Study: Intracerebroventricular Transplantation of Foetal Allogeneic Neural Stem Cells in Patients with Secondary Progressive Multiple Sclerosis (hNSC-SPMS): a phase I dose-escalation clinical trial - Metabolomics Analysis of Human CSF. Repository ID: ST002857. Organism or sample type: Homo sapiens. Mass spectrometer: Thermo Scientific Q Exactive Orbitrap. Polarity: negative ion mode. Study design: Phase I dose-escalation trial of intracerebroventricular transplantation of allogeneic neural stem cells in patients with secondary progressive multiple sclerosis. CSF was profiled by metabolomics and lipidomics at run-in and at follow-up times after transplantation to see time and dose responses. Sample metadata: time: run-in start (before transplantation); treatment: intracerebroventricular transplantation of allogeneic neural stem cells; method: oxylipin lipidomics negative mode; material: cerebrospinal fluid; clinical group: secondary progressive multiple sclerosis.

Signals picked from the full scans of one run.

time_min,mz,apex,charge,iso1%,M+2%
3.77,237.116,3.9e4,-,-,-
3.78,393.228,5.0e4,-,-,-
3.78,445.296,4.9e4,-,-,-
3.78,315.181,4.5e4,-,-,-
3.78,269.176,2.2e4,-,-,-
3.79,238.672,3.1e4,-,-,-
3.79,327.164,2.5e4,-,-,-
3.80,343.213,1.0e5,-,-,-
3.80,431.219,7.9e4,-,-,-
3.80,495.260,6.7e4,-,-,-
3.80,341.233,3.4e4,-,-,-
3.80,116.920,3.4e4,-,-,-
3.80,433.217,3.3e4,-,-,-
3.80,289.087,2.5e4,-,-,-
3.80,223.376,8.3e4,-,-,-
3.80,239.445,4.3e4,-,-,-
3.80,315.137,2.7e4,-,-,-
3.81,222.683,4.5e4,-,-,-
3.82,285.134,1.6e5,1,16,-
3.82,211.061,4.0e4,-,-,-
3.82,115.919,2.4e5,-,-,-
3.82,761.355,2.5e4,-,-,-
3.82,411.239,2.1e4,-,-,-
3.83,375.025,3.0e5,-,-,-
3.83,377.021,5.8e4,-,-,-
3.83,411.001,4.5e4,-,-,-
3.83,249.113,2.1e4,-,-,-
3.84,425.053,1.0e5,1,28,48
3.84,365.034,4.0e4,-,-,-
3.84,298.046,1.4e5,-,-,-
3.84,243.196,9.6e4,-,-,-
3.84,197.118,2.5e4,-,-,-
3.85,195.014,2.6e5,-,-,-
3.85,431.033,2.3e5,1,34,25
3.85,168.019,2.1e5,-,-,-
3.85,389.077,1.7e5,1,28,18
3.85,209.067,1.6e5,-,-,-
3.85,275.037,1.3e5,-,-,-
3.85,384.990,1.3e5,1,24,11
3.85,150.988,1.3e5,-,-,-
3.85,483.998,1.2e5,1,28,-
3.85,240.064,1.0e5,-,-,-
3.85,384.950,9.1e4,-,-,-
3.85,382.949,7.9e4,-,-,-
3.85,624.049,7.0e4,1,40,-
3.85,329.091,6.8e4,-,-,-
3.85,137.026,6.2e4,-,-,-
3.85,449.043,5.9e4,1,40,-
3.85,475.197,5.5e4,-,-,-
3.85,381.950,5.5e4,-,-,-
3.85,378.951,5.3e4,-,-,-
3.85,495.300,5.0e4,-,-,-
3.85,289.059,4.9e4,-,-,-
3.85,285.566,4.9e4,-,-,-
3.85,211.046,4.4e4,-,-,-
3.85,284.562,4.4e4,-,-,-
3.85,383.950,4.1e4,-,-,-
3.85,387.988,4.1e4,-,-,-
3.85,353.041,4.1e4,-,-,-
3.85,380.949,3.9e4,-,-,-
3.85,386.953,3.6e4,-,-,-
3.85,196.014,3.0e4,-,-,-
3.85,614.020,2.7e4,-,-,-
3.85,366.991,2.5e4,-,-,-
3.85,238.673,2.3e4,-,-,-
3.85,243.036,2.2e4,-,-,-
3.85,242.038,2.2e4,-,-,-
3.85,213.025,2.1e4,-,-,-
3.85,343.107,2.0e4,-,-,-
3.86,333.138,3.0e5,1,16,10
3.86,277.033,6.1e4,-,-,-
3.86,323.184,4.3e4,-,-,-
3.86,433.012,2.4e4,-,-,-
3.86,226.987,2.3e4,-,-,-
3.86,171.138,2.0e4,-,-,-
3.86,316.057,2.7e5,-,-,-
3.86,444.040,3.7e4,-,-,-
3.86,429.987,3.0e4,-,-,-
3.86,243.018,2.8e4,-,-,-
3.86,578.043,2.1e4,-,-,-
3.87,317.054,1.9e5,1,12,-
3.87,351.035,1.1e5,1,27,54
3.87,267.124,6.8e4,-,-,-
3.87,405.089,2.7e4,-,-,-
3.87,401.993,2.5e4,-,-,-
3.87,253.181,2.4e4,-,-,-
3.87,433.281,2.4e4,-,-,-
3.87,449.062,3.4e4,-,-,-
3.88,387.286,2.0e5,1,21,-
3.88,448.064,5.3e4,-,-,-
3.88,273.171,4.8e4,-,-,-
3.88,501.052,4.0e4,-,-,-
3.88,503.049,2.6e4,-,-,-
3.89,241.144,1.1e5,1,14,-
3.89,197.154,3.7e4,-,-,-
3.89,375.025,3.3e5,1,28,15
3.89,357.014,2.9e5,1,26,17
3.89,311.063,6.2e4,-,-,-
3.89,421.157,4.5e4,-,-,-
3.89,386.291,4.3e4,-,-,-
3.89,411.001,3.6e4,-,-,-
3.89,327.218,2.7e4,-,-,-
3.89,573.365,2.5e4,-,-,-
3.89,393.105,2.2e4,-,-,-
3.89,412.998,2.1e4,-,-,-
3.90,431.184,2.6e5,1,26,-
3.90,211.061,8.7e4,-,-,-
3.90,285.134,8.2e4,-,-,-
3.90,359.244,2.0e4,-,-,-
3.91,225.149,3.2e4,-,-,-
3.91,419.051,2.0e4,-,-,-
3.91,302.005,1.9e5,-,-,-
3.91,427.033,1.5e5,1,32,52
3.91,303.002,1.3e5,-,-,-
3.91,437.061,9.8e4,1,28,93
3.91,368.993,8.0e4,-,-,-
3.91,228.966,6.3e4,-,-,-
3.91,477.965,4.1e4,-,-,-
3.91,481.088,4.0e4,-,-,-
3.91,444.996,3.7e4,-,-,-
3.91,487.994,3.6e4,-,-,-
3.91,271.013,2.4e4,-,-,-
3.91,452.072,2.0e4,-,-,-
3.92,365.035,3.2e5,1,20,14
3.92,150.988,1.6e5,-,-,-
3.92,150.008,1.1e5,-,-,-
3.92,375.060,1.1e5,-,-,-
3.92,166.039,9.3e4,-,-,-
3.92,235.007,4.9e4,-,-,-
3.92,429.048,4.5e4,-,-,-
3.92,249.149,4.5e4,-,-,-
3.92,211.046,3.7e4,-,-,-
3.93,223.376,4.6e4,-,-,-
3.93,370.317,2.8e4,-,-,-
3.93,239.445,2.1e4,-,-,-
3.93,431.033,2.4e5,1,34,22
3.93,447.064,1.5e5,-,-,-
3.93,479.108,7.1e4,1,36,-
3.93,435.082,5.8e4,1,28,-
3.93,283.155,3.4e4,-,-,-
3.93,303.020,3.1e4,-,-,-
3.93,418.318,2.3e4,-,-,-
3.93,238.672,2.2e4,-,-,-
3.94,335.003,1.1e5,1,18,46
3.94,282.995,1.0e5,-,-,-
3.94,302.022,8.0e4,-,-,-
3.94,229.144,7.6e4,-,-,-
3.94,320.190,7.4e4,1,16,-
3.94,562.997,3.9e4,-,-,-
3.94,311.186,3.1e4,-,-,-
3.94,564.995,2.2e4,-,-,-
3.94,527.021,2.8e5,1,37,27
3.94,271.192,1.3e5,1,17,-
3.94,266.103,1.0e5,-,-,-
3.94,249.978,8.6e4,-,-,-
3.94,436.970,8.2e4,1,35,-
3.94,573.026,2.7e4,-,-,-
3.94,283.994,2.5e4,-,-,-
3.96,507.224,6.4e4,-,-,-
3.96,307.191,6.7e4,1,22,-
3.97,269.212,1.8e5,1,19,-
3.97,291.016,1.5e5,-,-,-
3.97,233.028,1.1e5,-,-,-
3.97,421.030,7.6e4,-,-,-
3.97,391.270,6.2e4,1,22,-
3.97,358.014,4.6e4,-,-,-
3.97,477.965,4.5e4,-,-,-
3.97,300.044,3.6e4,-,-,-
3.97,487.994,2.8e4,-,-,-
3.97,292.015,2.2e4,-,-,-
3.97,479.961,2.1e4,-,-,-
3.98,285.207,2.8e5,1,18,-
3.98,341.179,2.7e4,-,-,-
3.98,317.107,2.5e4,-,-,-
4.00,284.974,3.2e4,-,-,-
4.00,202.939,2.2e4,-,-,-
4.01,407.265,3.1e4,-,-,-
4.01,335.117,2.6e4,-,-,-
4.02,345.068,1.3e5,-,-,-
4.02,687.318,1.3e5,1,49,-
4.02,139.006,8.0e4,-,-,-
4.02,226.007,8.0e4,-,-,-
4.02,501.052,5.9e4,-,-,-
4.02,257.212,5.9e4,-,-,-
4.02,447.311,5.6e4,-,-,-
4.02,367.014,5.4e4,-,-,-
4.02,227.004,4.7e4,-,-,-
4.02,198.941,2.8e4,-,-,-
4.02,301.023,3.0e5,-,-,-
4.02,317.055,1.7e5,-,-,-
4.02,239.023,1.7e5,-,-,-
4.02,353.049,8.1e4,-,-,-
4.02,241.181,7.5e4,-,-,-
4.02,447.972,6.7e4,-,-,-
4.02,151.078,5.9e4,-,-,-
4.02,333.138,5.7e4,-,-,-
4.02,452.970,5.1e4,-,-,-
4.02,455.969,4.9e4,-,-,-
4.02,459.002,4.9e4,-,-,-
4.02,429.047,4.6e4,-,-,-
